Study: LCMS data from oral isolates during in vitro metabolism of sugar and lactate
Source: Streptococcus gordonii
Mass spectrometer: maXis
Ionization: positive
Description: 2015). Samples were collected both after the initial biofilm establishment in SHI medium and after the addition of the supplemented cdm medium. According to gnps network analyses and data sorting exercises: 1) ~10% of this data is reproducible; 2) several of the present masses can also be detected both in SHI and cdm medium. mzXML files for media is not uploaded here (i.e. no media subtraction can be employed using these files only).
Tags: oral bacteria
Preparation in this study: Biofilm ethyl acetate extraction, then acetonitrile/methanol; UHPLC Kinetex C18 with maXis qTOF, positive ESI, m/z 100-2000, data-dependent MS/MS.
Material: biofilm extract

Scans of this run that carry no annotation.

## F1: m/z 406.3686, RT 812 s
91.0570 77; 124.9996 99; 136.0044 80; 152.0164 74; 164.1015 63; 164.1474 65; 168.0021 90; 184.0748 200; 184.9709 92; 229.0443 66; 232.9037 98; 264.2950 87; 270.9757 63; 281.0364 63; 295.2612 95; 336.9339 84; 351.3315 68; 365.1360 68; 380.4283 107; 382.9167 84; 404.2177 75; 406.3629 999

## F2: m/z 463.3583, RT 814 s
149.0229 44; 167.9918 119; 200.9507 53; 201.9520 46; 214.2520 41; 242.2828 151; 243.2887 41; 268.9614 45; 270.3166 89; 275.1655 42; 278.0318 57; 282.2923 53; 296.2953 42; 327.2401 31; 418.3813 44; 419.3140 30; 455.3185 65; 461.2020 31; 461.2988 42; 461.3417 182; 463.3531 999

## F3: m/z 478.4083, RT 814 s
116.0552 85; 116.1024 111; 135.0060 138; 136.0137 127; 150.1255 90; 192.9202 104; 216.9234 94; 228.2325 173; 229.2341 154; 256.2612 289; 257.1324 108; 257.2665 95; 279.1479 97; 282.2841 124; 283.2942 104; 326.3335 88; 438.3238 86; 441.2951 750; 442.8102 85; 476.0921 155; 476.3365 169; 478.4049 999

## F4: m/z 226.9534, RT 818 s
90.9735 500; 111.0780 674; 114.9560 532; 117.9627 543; 142.1629 576; 158.9622 326; 167.1779 511; 168.1468 521; 184.2067 999; 212.1316 511; 225.1376 652; 225.2085 597

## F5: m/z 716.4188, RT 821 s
124.9963 114; 151.1317 94; 180.0694 97; 221.1172 104; 226.9436 147; 278.1709 105; 349.1337 117; 447.8915 94; 477.3072 139; 539.8693 96; 551.3373 96; 577.5207 270; 578.5130 188; 647.4605 129; 647.5535 143; 649.5587 130; 678.3252 107; 699.6272 94; 713.3404 109; 714.5026 94; 714.5558 127; 716.4147 999

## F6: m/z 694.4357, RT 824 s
150.1293 109; 173.0831 49; 226.9512 51; 296.1305 48; 299.1898 54; 309.1860 62; 311.3002 57; 352.8926 77; 396.1392 200; 396.8785 52; 398.1574 76; 424.1397 999; 425.1425 349; 426.1412 95; 560.4977 248; 561.5137 132; 627.5433 53; 691.4780 55; 691.5586 132; 692.3497 128; 692.6942 49; 694.4302 779

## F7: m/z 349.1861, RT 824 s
150.0285 31; 150.1304 75; 304.2160 43; 308.1755 61; 316.1466 53; 321.2198 80; 333.2727 44; 345.2072 49; 347.1479 58; 347.3256 61; 349.1829 999

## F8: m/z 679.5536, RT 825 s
134.9990 91; 148.1181 73; 171.1145 72; 184.0767 78; 212.1053 76; 225.1455 72; 270.9806 105; 292.2987 82; 377.2675 79; 380.2939 84; 404.9155 73; 547.4336 76; 560.5023 82; 643.4265 73; 663.6676 110; 675.5143 90; 676.5313 102; 676.6750 168; 677.4400 148; 677.5474 193; 677.6713 82; 679.5452 999

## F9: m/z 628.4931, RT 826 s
104.1076 47; 122.0899 44; 150.1279 327; 173.0821 69; 226.9497 55; 234.0777 44; 240.0774 39; 287.2090 50; 336.9634 39; 342.2115 40; 461.3519 37; 491.9495 49; 502.3461 38; 560.5009 999; 561.5049 597; 562.5043 106; 563.4678 40; 563.5174 39; 625.4192 60; 625.4713 38; 625.5477 48; 626.5647 77

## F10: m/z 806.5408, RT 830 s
104.9968 66; 150.1272 220; 165.1664 71; 173.0752 69; 175.0339 68; 180.9975 70; 181.0859 67; 184.0708 107; 185.0847 70; 217.1084 79; 240.9848 65; 273.0403 81; 380.9410 68; 583.5626 65; 737.6208 126; 738.5491 999; 739.5529 535; 740.5374 178; 760.5203 77; 803.6265 92; 804.5909 66; 806.5339 162

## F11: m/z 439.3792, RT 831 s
109.1046 88; 172.1105 76; 199.1478 79; 226.9500 76; 247.1095 83; 265.9575 59; 269.9842 88; 270.8875 105; 282.2757 79; 315.2097 82; 365.3226 51; 371.2923 62; 395.2548 66; 419.3264 65; 421.3462 51; 422.3680 83; 436.4927 49; 437.1457 49; 437.2354 195; 437.2914 46; 437.3553 245; 439.3742 999

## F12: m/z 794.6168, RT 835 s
136.1162 100; 150.1279 273; 151.1329 146; 156.1393 87; 185.1226 104; 189.1331 106; 217.0964 89; 226.9543 178; 453.1553 92; 504.0754 125; 508.5322 98; 547.2427 94; 593.8476 92; 647.4055 97; 752.5950 104; 756.3560 223; 757.3699 126; 791.5190 179; 791.5566 150; 792.6921 117; 792.7316 111; 794.6083 999
